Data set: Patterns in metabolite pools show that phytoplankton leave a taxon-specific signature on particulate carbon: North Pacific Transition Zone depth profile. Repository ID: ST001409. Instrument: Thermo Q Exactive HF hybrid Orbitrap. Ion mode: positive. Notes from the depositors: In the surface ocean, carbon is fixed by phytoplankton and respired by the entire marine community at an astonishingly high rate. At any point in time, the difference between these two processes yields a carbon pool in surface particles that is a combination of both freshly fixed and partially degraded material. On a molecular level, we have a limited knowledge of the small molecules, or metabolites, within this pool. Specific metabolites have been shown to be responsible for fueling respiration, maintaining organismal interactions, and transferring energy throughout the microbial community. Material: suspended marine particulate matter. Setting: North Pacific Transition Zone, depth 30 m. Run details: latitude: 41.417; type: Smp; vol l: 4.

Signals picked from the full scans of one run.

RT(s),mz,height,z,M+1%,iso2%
417,493.059,1.2e5,-,-,-
418,153.151,4.3e5,-,-,-
418,151.007,2.0e5,-,-,-
418,413.410,8.3e4,-,-,-
419,151.242,2.6e5,-,-,-
419,134.033,2.4e5,-,-,-
419,76.093,1.2e5,-,-,-
419,151.045,1.1e5,-,-,-
420,76.111,4.3e5,-,-,-
420,491.061,2.8e5,-,-,-
420,76.041,2.0e5,-,-,-
420,551.979,1.4e5,-,-,-
420,76.029,9.4e4,-,-,-
420,208.033,3.8e5,-,-,-
420,232.166,2.1e5,-,-,-
420,76.060,1.3e5,-,-,-
420,60.077,9.3e4,-,-,-
420,347.193,6.8e4,-,-,-
421,193.155,3.7e5,-,-,-
421,76.042,2.4e5,-,-,-
421,294.968,1.7e5,-,-,-
421,464.050,1.2e5,-,-,-
421,104.107,6.3e4,-,-,-
422,269.955,4.5e5,-,-,-
422,227.139,1.9e5,-,-,-
422,237.181,1.6e5,-,-,-
422,296.966,1.5e5,-,-,-
422,270.121,1.0e5,-,-,-
422,235.165,7.0e4,-,-,-
422,356.889,6.6e4,-,-,-
422,105.043,6.4e4,-,-,-
423,113.048,2.2e5,-,-,-
423,431.003,2.1e5,-,-,-
423,148.097,1.0e5,-,-,-
423,116.107,8.3e4,-,-,-
423,94.040,6.4e4,-,-,-
423,243.149,5.9e4,-,-,-
424,431.135,1.2e5,-,-,-
424,168.077,8.9e4,-,-,-
424,358.888,6.7e4,-,-,-
424,115.050,5.4e4,-,-,-
425,235.081,2.1e5,-,-,-
425,230.059,1.3e5,-,-,-
425,519.936,1.1e5,-,-,-
425,278.117,1.0e5,-,-,-
425,148.087,1.0e5,-,-,-
425,100.113,8.4e4,-,-,-
425,127.050,7.3e4,-,-,-
425,380.173,6.5e4,-,-,-
425,416.987,6.2e4,-,-,-
425,472.894,5.7e4,-,-,-
425,180.113,5.6e4,-,-,-
425,197.092,5.2e4,-,-,-
426,345.120,2.3e5,-,-,-
426,414.989,1.4e5,-,-,-
426,151.098,8.6e4,-,-,-
426,170.093,5.3e4,-,-,-
427,365.207,1.0e5,-,-,-
427,105.066,6.7e4,-,-,-
427,554.278,6.6e4,-,-,-
427,105.074,6.4e4,-,-,-
427,192.102,6.1e4,-,-,-
427,144.066,5.2e4,-,-,-
427,268.127,4.3e4,-,-,-
428,200.122,3.0e5,-,-,-
428,196.108,2.7e5,-,-,-
428,382.082,2.6e5,-,-,-
428,128.082,2.4e5,-,-,-
428,282.279,2.1e5,-,-,-
428,241.155,1.8e5,-,-,-
428,222.112,1.6e5,-,-,-
428,227.103,1.6e5,-,-,-
428,111.067,1.3e5,-,-,-
428,60.082,1.2e5,-,-,-
428,123.092,1.2e5,-,-,-
428,198.124,1.0e5,-,-,-
428,401.248,8.6e4,-,-,-
428,154.098,8.4e4,-,-,-
428,107.084,7.6e4,-,-,-
428,422.184,7.2e4,-,-,-
428,181.108,7.1e4,-,-,-
428,223.977,7.0e4,-,-,-
428,354.939,7.0e4,-,-,-
428,113.084,6.8e4,-,-,-
428,387.272,5.8e4,-,-,-
428,181.097,5.5e4,-,-,-
428,200.103,5.4e4,-,-,-
428,249.123,5.3e4,-,-,-
428,202.108,4.9e4,-,-,-
429,239.139,3.9e5,-,-,-
429,343.190,3.7e5,-,-,-
429,265.004,3.4e5,-,-,-
429,126.103,3.2e5,-,-,-
429,250.051,2.9e5,-,-,-
429,190.957,2.5e5,-,-,-
429,166.098,2.4e5,-,-,-
429,444.270,2.4e5,1,26,-
429,147.984,2.2e5,-,-,-
429,296.046,2.1e5,-,-,-
429,173.129,2.0e5,-,-,-
429,225.207,1.8e5,-,-,-
429,140.082,1.6e5,-,-,-
429,514.313,1.2e5,-,-,-
429,193.134,1.0e5,-,-,-
429,133.099,1.0e5,-,-,-
429,300.192,9.2e4,-,-,-
429,219.899,8.8e4,-,-,-
429,187.144,8.6e4,-,-,-
429,84.057,8.3e4,-,-,-
429,138.103,8.3e4,-,-,-
429,164.082,8.2e4,-,-,-
429,84.058,8.2e4,-,-,-
429,183.161,7.8e4,-,-,-
429,168.113,7.5e4,-,-,-
429,167.082,7.4e4,-,-,-
429,260.161,7.4e4,-,-,-
429,193.109,6.6e4,-,-,-
429,195.088,5.7e4,-,-,-
429,257.165,5.3e4,-,-,-
429,158.081,4.5e4,-,-,-
429,297.160,4.5e4,-,-,-
429,111.056,4.5e5,-,-,-
429,74.061,2.9e5,-,-,-
429,143.082,1.7e5,-,-,-
429,102.067,1.3e5,-,-,-
429,149.082,1.0e5,-,-,-
429,141.048,7.7e4,-,-,-
429,140.118,7.4e4,-,-,-
429,353.207,6.7e4,-,-,-
429,180.102,5.1e4,-,-,-
429,525.256,5.1e4,-,-,-
429,147.113,5.0e4,-,-,-
429,176.082,4.5e4,-,-,-
430,246.145,2.3e5,-,-,-
430,279.889,1.4e5,-,-,-
430,228.123,1.1e5,-,-,-
430,89.071,9.2e4,-,-,-
430,136.062,9.0e4,-,-,-
430,161.100,7.8e4,-,-,-
430,189.113,7.2e4,-,-,-
430,157.170,6.9e4,-,-,-
430,178.098,6.4e4,-,-,-
430,214.065,6.0e4,-,-,-
430,285.030,5.4e4,-,-,-
430,100.040,4.9e4,-,-,-
431,126.078,1.2e5,-,-,-
431,127.062,7.9e4,-,-,-
431,85.040,6.4e4,-,-,-
431,278.212,5.9e4,-,-,-
431,107.061,5.9e4,-,-,-
431,172.181,5.8e4,-,-,-
431,100.059,4.5e4,-,-,-
432,113.071,2.7e5,-,-,-
432,125.107,2.4e5,-,-,-
432,69.045,1.7e5,-,-,-
432,103.087,1.1e5,-,-,-
432,71.061,7.5e4,-,-,-
432,134.118,6.7e4,-,-,-
432,116.119,6.7e4,-,-,-
432,85.077,6.1e4,-,-,-
432,190.098,5.1e4,-,-,-
433,189.123,3.9e5,1,9,-
433,98.072,3.8e5,-,-,-
433,231.134,2.4e5,-,-,-
433,292.014,2.2e5,-,-,-
433,139.058,1.6e5,-,-,-
433,81.045,1.5e5,-,-,-
433,174.112,8.7e4,-,-,-
433,129.077,8.7e4,-,-,-
433,114.067,8.2e4,-,-,-
433,75.056,7.9e4,-,-,-
433,87.092,6.8e4,-,-,-
433,359.265,6.7e4,-,-,-
433,132.965,6.0e4,-,-,-
433,137.082,5.6e4,-,-,-
433,243.134,5.5e4,-,-,-
433,212.895,4.3e4,-,-,-
434,194.085,4.1e5,-,-,-
434,268.014,3.9e5,-,-,-
434,339.621,3.3e5,-,-,-
434,338.342,3.2e5,-,-,-
434,214.099,3.0e5,-,-,-
434,424.186,2.9e5,-,-,-
434,136.087,2.6e5,-,-,-
434,282.120,2.1e5,-,-,-
434,103.956,2.0e5,-,-,-
434,313.176,1.3e5,-,-,-
434,139.050,1.0e5,-,-,-
434,163.098,1.0e5,-,-,-
434,187.108,9.5e4,-,-,-
434,82.066,8.3e4,-,-,-
434,155.081,7.3e4,-,-,-
434,232.129,6.7e4,-,-,-
434,139.098,6.3e4,-,-,-
434,280.264,5.8e4,-,-,-
434,172.097,5.5e4,-,-,-
434,116.071,5.2e4,-,-,-
435,276.196,2.1e5,-,-,-
435,103.132,1.6e5,-,-,-
435,86.061,1.3e5,-,-,-
435,105.954,1.0e5,-,-,-
435,428.276,7.3e4,-,-,-
435,72.045,5.9e4,-,-,-
435,99.092,5.1e4,-,-,-
436,213.094,2.0e5,-,-,-
436,190.108,1.5e5,-,-,-
436,266.223,8.7e4,-,-,-
436,145.979,8.0e4,-,-,-
436,70.066,6.4e4,-,-,-
437,400.244,3.8e5,-,-,-
437,179.005,3.6e5,-,-,-
437,131.118,2.5e5,-,-,-
437,139.087,1.4e5,-,-,-
437,425.178,1.3e5,-,-,-
437,162.076,1.2e5,-,-,-
437,167.093,1.2e5,-,-,-
437,210.087,9.7e4,-,-,-
437,113.091,2.5e5,-,-,-
437,129.102,2.4e5,-,-,-
437,234.918,2.0e5,-,-,-
437,156.077,1.7e5,-,-,-
437,149.023,1.4e5,-,-,-
437,72.081,1.4e5,-,-,-
437,224.128,1.2e5,-,-,-
438,550.709,3.9e5,-,-,-
438,236.916,2.6e5,-,-,-
438,165.008,2.3e5,-,-,-
438,445.666,2.1e5,-,-,-
438,277.890,1.7e5,-,-,-
439,181.170,1.7e5,-,-,-
439,80.050,1.6e5,-,-,-
439,89.116,1.5e5,-,-,-
439,236.073,1.4e5,-,-,-
442,130.159,4.4e5,-,-,-
443,311.965,3.8e5,-,-,-
443,471.015,3.0e5,-,-,-
443,192.888,1.5e5,-,-,-
443,210.160,1.5e5,-,-,-
445,87.093,4.3e5,-,-,-
445,442.869,3.4e5,-,-,-
445,194.158,2.7e5,-,-,-
445,118.040,2.6e5,-,-,-
445,351.156,2.4e5,-,-,-
445,187.127,2.1e5,-,-,-
445,118.122,3.3e5,-,-,-
445,444.867,2.4e5,-,-,-
446,118.205,4.2e5,-,-,-
446,118.050,4.0e5,-,-,-
447,118.165,2.8e5,-,-,-
447,561.946,2.2e5,-,-,-
447,321.202,2.0e5,-,-,-
448,326.844,4.5e5,-,-,-
448,236.162,3.2e5,-,-,-
448,227.527,3.2e5,-,-,-
449,117.472,2.2e5,-,-,-
449,250.051,2.1e5,-,-,-
449,400.898,1.9e5,-,-,-
450,258.144,3.7e5,-,-,-
450,315.156,3.3e5,-,-,-
451,69.045,1.8e5,-,-,-
452,102.055,3.6e5,-,-,-
452,227.531,3.4e5,-,-,-
452,223.033,3.0e5,-,-,-
452,118.051,2.6e5,-,-,-
452,235.080,2.1e5,-,-,-
453,229.166,3.8e5,-,-,-
453,446.167,1.7e5,-,-,-
453,279.890,1.7e5,-,-,-
455,424.186,3.3e5,-,-,-
456,104.053,3.3e5,-,-,-
457,593.145,2.4e5,-,-,-
457,421.200,1.5e5,-,-,-
458,361.146,3.7e5,-,-,-
458,343.190,2.9e5,-,-,-
458,156.077,1.8e5,-,-,-
458,364.165,1.2e5,-,-,-
459,136.051,4.6e5,-,-,-
459,400.244,4.4e5,-,-,-
459,444.271,3.3e5,-,-,-
459,130.086,2.8e5,-,-,-
459,183.077,2.7e5,-,-,-
459,190.108,2.5e5,-,-,-
459,296.046,1.9e5,-,-,-
459,181.170,1.8e5,-,-,-
459,87.100,1.2e5,-,-,-
459,167.007,9.2e4,-,-,-
460,110.072,4.4e5,-,-,-
460,232.118,2.2e5,-,-,-
460,361.160,2.2e5,-,-,-
460,113.091,2.1e5,-,-,-
460,286.148,2.0e5,-,-,-
460,140.082,1.9e5,-,-,-
460,246.145,1.5e5,-,-,-
460,192.888,1.3e5,-,-,-
460,168.077,1.3e5,-,-,-
460,84.057,7.2e4,-,-,-
460,73.065,6.5e4,-,-,-
460,458.883,6.5e4,-,-,-
460,104.053,4.3e5,-,-,-
460,87.094,1.9e5,-,-,-
460,400.039,9.9e4,-,-,-
460,248.132,9.9e4,-,-,-
460,96.057,7.4e4,-,-,-
461,74.061,2.3e5,-,-,-
461,241.155,2.2e5,-,-,-
461,152.082,1.9e5,-,-,-
461,139.050,1.2e5,-,-,-
461,107.072,1.1e5,-,-,-
461,144.066,6.7e4,-,-,-
461,285.030,5.6e4,-,-,-
462,239.139,3.8e5,-,-,-
462,276.196,2.3e5,-,-,-
462,164.057,1.2e5,-,-,-
462,84.045,1.1e5,-,-,-
462,370.234,9.4e4,-,-,-
462,75.056,8.7e4,-,-,-
462,152.047,7.8e4,-,-,-
462,87.027,7.4e4,-,-,-
462,180.113,7.0e4,-,-,-
462,243.207,6.4e4,-,-,-
462,356.279,4.8e4,-,-,-
462,156.102,4.4e4,-,-,-
463,136.087,2.2e5,-,-,-
463,105.066,9.9e4,-,-,-
463,212.895,7.4e4,-,-,-
463,171.077,5.5e4,-,-,-
463,312.910,4.8e4,-,-,-
463,104.107,4.6e4,-,-,-
464,106.087,2.8e5,-,-,-
464,128.082,1.7e5,-,-,-
464,84.058,1.0e5,-,-,-
464,189.114,7.7e4,-,-,-
464,170.129,5.3e4,-,-,-
464,148.039,4.7e4,-,-,-
464,110.080,4.3e4,-,-,-
465,126.077,9.3e4,-,-,-
465,178.072,6.9e4,-,-,-
465,128.071,6.7e4,-,-,-
465,186.160,5.2e4,-,-,-
466,193.020,1.5e5,-,-,-
466,187.127,1.4e5,-,-,-
466,207.018,4.8e4,-,-,-
467,130.050,4.5e5,-,-,-
467,130.967,2.1e5,-,-,-
467,313.176,1.4e5,-,-,-
467,163.098,1.3e5,-,-,-
467,401.248,1.2e5,-,-,-
467,176.092,1.2e5,-,-,-
467,182.081,1.2e5,-,-,-
467,207.124,1.1e5,-,-,-
467,149.082,1.1e5,-,-,-
467,336.181,9.5e4,-,-,-
467,251.991,9.1e4,-,-,-
467,399.911,7.2e4,-,-,-
467,115.050,7.1e4,-,-,-
467,294.134,5.7e4,-,-,-
467,141.102,5.4e4,-,-,-
467,205.119,5.3e4,-,-,-
467,108.081,5.3e4,-,-,-
467,175.098,5.2e4,-,-,-
467,195.113,5.1e4,-,-,-
467,110.035,5.1e4,-,-,-
467,163.075,5.1e4,-,-,-
467,253.118,5.0e4,-,-,-
467,164.118,4.9e4,-,-,-
467,362.149,4.5e4,-,-,-
467,205.109,4.4e4,-,-,-
467,217.108,4.4e4,-,-,-
468,98.072,3.6e5,-,-,-
468,453.194,2.0e5,1,17,-
468,198.087,8.3e4,-,-,-
468,280.264,8.0e4,-,-,-
468,147.113,6.8e4,-,-,-
468,267.134,4.8e4,-,-,-
469,243.109,3.2e5,-,-,-
469,126.103,3.2e5,-,-,-
469,74.061,2.6e5,-,-,-
469,93.138,1.9e5,-,-,-
469,225.207,1.7e5,-,-,-
469,211.300,7.9e4,-,-,-
469,164.082,6.6e4,-,-,-
469,137.130,5.6e4,-,-,-
469,571.164,5.5e4,-,-,-
469,154.053,5.0e4,-,-,-
469,111.067,1.7e5,-,-,-
469,264.088,1.1e5,-,-,-
469,475.175,5.9e4,-,-,-
470,120.066,5.9e4,-,-,-
470,152.128,4.5e4,-,-,-
471,303.158,3.6e5,-,-,-
471,152.071,3.5e5,-,-,-
471,244.102,2.1e5,-,-,-
471,138.137,2.0e5,-,-,-
471,319.140,1.0e5,-,-,-
471,382.201,6.8e4,-,-,-
471,283.283,6.3e4,-,-,-
471,92.132,6.2e4,-,-,-
471,178.098,5.5e4,-,-,-
471,190.050,5.2e4,-,-,-
472,365.207,1.4e5,-,-,-
